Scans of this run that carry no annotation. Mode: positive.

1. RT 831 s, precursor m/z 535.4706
535.4652 100; 209.1448 45; 253.2222 30; 191.1457 12; 135.0562 10; 121.0506 8; 265.1903 7; 461.4020 6; 123.0863 6; 235.2276 5; 137.0947 4; 149.0872 3; 151.1859 3; 526.7863 3; 179.1545 2; 139.1536 2; 479.3546 2; 165.2024 2; 409.1410 2; 111.1426 2; 153.1077 1; 311.3403 1; 327.3200 1; 309.3551 1; 271.2971 1

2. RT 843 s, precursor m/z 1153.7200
1104.4821 100; 1110.0300 73; 1110.9830 51; 1095.7106 46; 1093.8499 39; 1135.9520 36; 950.4787 36; 961.5754 32; 977.6660 28; 1068.9625 26; 290.2731 26; 578.6838 25; 601.0566 24; 758.7127 23; 965.7236 23; 1012.5902 22; 1072.4847 22; 969.6334 22; 933.9235 21; 700.6721 20; 1112.2095 20; 1135.1851 20; 1055.3008 20; 909.4174 19; 664.7254 19; 1094.7937 19; 991.7161 18; 863.6214 18; 794.7284 17; 461.1506 16; 896.9897 16; 1033.6353 15; 907.9669 15; 707.3281 15; 831.6690 14; 804.5452 14

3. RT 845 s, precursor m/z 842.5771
824.5494 100; 783.2213 100; 757.5458 94; 790.0544 59; 758.8965 55; 698.5082 27; 659.8658 27; 838.1608 27; 723.4601 26; 711.4492 26; 806.6340 26; 725.6427 23; 305.0139 20; 755.1915 20; 600.7625 20; 662.4249 18; 619.6021 18; 826.5577 15; 604.2692 15; 658.6139 15; 628.4208 14; 280.1525 14; 624.3408 13; 814.6102 13; 724.5326 12; 586.5176 12; 623.1431 11; 697.2417 10; 522.3973 10; 466.8979 10; 770.0331 10; 765.6040 9; 782.2361 9; 798.2824 7; 807.5071 7; 737.4375 7

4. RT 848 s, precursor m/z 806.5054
588.2908 100; 806.4979 81; 370.1330 50; 241.1245 8; 589.2396 4

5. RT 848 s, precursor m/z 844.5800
502.4602 100; 520.5297 90; 264.2625 90; 788.4247 68; 682.6440 52; 504.6030 29; 785.4460 23; 826.6144 21; 732.4932 14; 786.4841 8; 283.1716 8; 341.8068 7; 626.2850 7; 525.4408 6; 813.3139 6; 787.4068 5; 588.0979 5; 661.7030 5; 183.9889 5; 762.7037 5; 360.7799 5; 808.7842 5; 774.1942 4; 835.6743 4; 810.6197 4; 770.4956 4; 801.0139 3; 590.5175 3; 593.2705 3; 724.4020 3; 507.5731 3; 584.3609 3; 407.0630 3; 800.3016 3; 702.4315 2; 680.2933 2

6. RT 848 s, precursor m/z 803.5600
219.1741 100; 220.1776 78; 184.0733 36; 221.1807 16; 185.0770 4; 413.2639 2

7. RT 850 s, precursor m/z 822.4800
604.3091 100; 766.4373 83; 763.5953 21; 762.5483 16; 804.7816 10; 548.2737 8; 805.6052 7; 386.2354 7; 761.6801 4; 549.6122 3; 518.4003 3; 604.9906 3; 786.1554 3; 764.7458 2; 637.5295 2; 804.1359 2

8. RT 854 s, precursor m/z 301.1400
283.2915 100; 245.1294 58; 241.0733 36; 123.1303 23; 204.2305 19; 194.0594 18; 243.0512 14; 228.1765 13; 181.1611 12; 284.2469 11; 282.2866 10; 257.1738 10; 259.2282 9; 201.1204 7; 226.1626 7; 171.1203 6; 161.0798 6; 247.2979 6; 122.0486 5; 265.1250 4; 199.0464 4

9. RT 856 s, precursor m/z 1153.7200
1135.5544 100; 1094.1826 94; 717.1985 68; 897.4698 62; 1136.7526 60; 1069.2184 57; 1106.6736 56; 1117.4968 54; 1078.4513 50; 819.5597 47; 918.1780 45; 893.2741 42; 1095.6697 42; 1072.1820 40; 805.5087 39; 673.5479 38; 797.6754 37; 1040.8417 36; 354.4205 32; 643.2972 32; 829.4655 32; 803.4642 31; 994.8181 30; 713.2230 28; 695.6368 28; 1068.5756 27; 369.8676 26; 901.0909 26; 917.2731 26; 877.5447 25; 1061.7909 25; 1108.8326 23; 933.6787 23; 886.7093 23; 1094.8298 21; 825.4217 20

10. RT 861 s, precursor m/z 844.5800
502.4523 100; 520.5732 88; 785.4644 64; 264.2531 39; 826.5828 38; 784.3452 37; 504.3989 33; 786.7209 33; 682.6539 29; 183.9573 23; 724.6564 21; 630.7921 20; 808.5902 17; 827.4352 16; 800.5137 15; 759.4145 15; 725.8995 12; 720.6556 12; 762.4684 12; 584.5648 12; 768.2791 12; 659.6626 11; 664.5565 10; 256.2928 10; 796.4700 10; 490.6679 9; 836.2089 9; 672.7278 9; 769.0961 8; 645.6950 8; 570.2846 7; 819.2660 7; 723.7263 7; 540.2238 6; 284.0384 6; 691.3412 6

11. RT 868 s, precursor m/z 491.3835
473.4522 100; 371.1605 51; 164.9200 50; 128.9527 37; 252.2332 36; 474.2020 33; 107.0282 25; 357.1561 24; 133.0866 22; 464.7920 22; 163.1821 20; 176.0536 20; 177.8552 19; 293.0085 18

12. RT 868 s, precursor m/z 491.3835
473.4832 100; 472.5421 51; 482.7949 46; 431.1762 26; 474.4596 24; 483.4508 21; 433.1391 16; 455.4049 11; 409.0224 9; 446.4635 8; 327.1865 7; 389.0442 7; 375.2020 7; 370.4064 6; 358.2208 6; 261.1265 6; 447.1909 6; 405.7742 6; 305.1892 5; 449.1587 5; 341.3981 5; 283.1617 5; 407.4080 5; 435.3439 5; 253.1820 5; 315.1383 4; 477.2050 4; 409.8222 4; 445.1342 4; 252.1728 4; 123.1044 4; 462.3050 4; 360.2034 4; 395.3574 4; 463.4550 4; 303.3419 3

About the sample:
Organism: Homo sapiens
Acquired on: LTQ Velos ETD
This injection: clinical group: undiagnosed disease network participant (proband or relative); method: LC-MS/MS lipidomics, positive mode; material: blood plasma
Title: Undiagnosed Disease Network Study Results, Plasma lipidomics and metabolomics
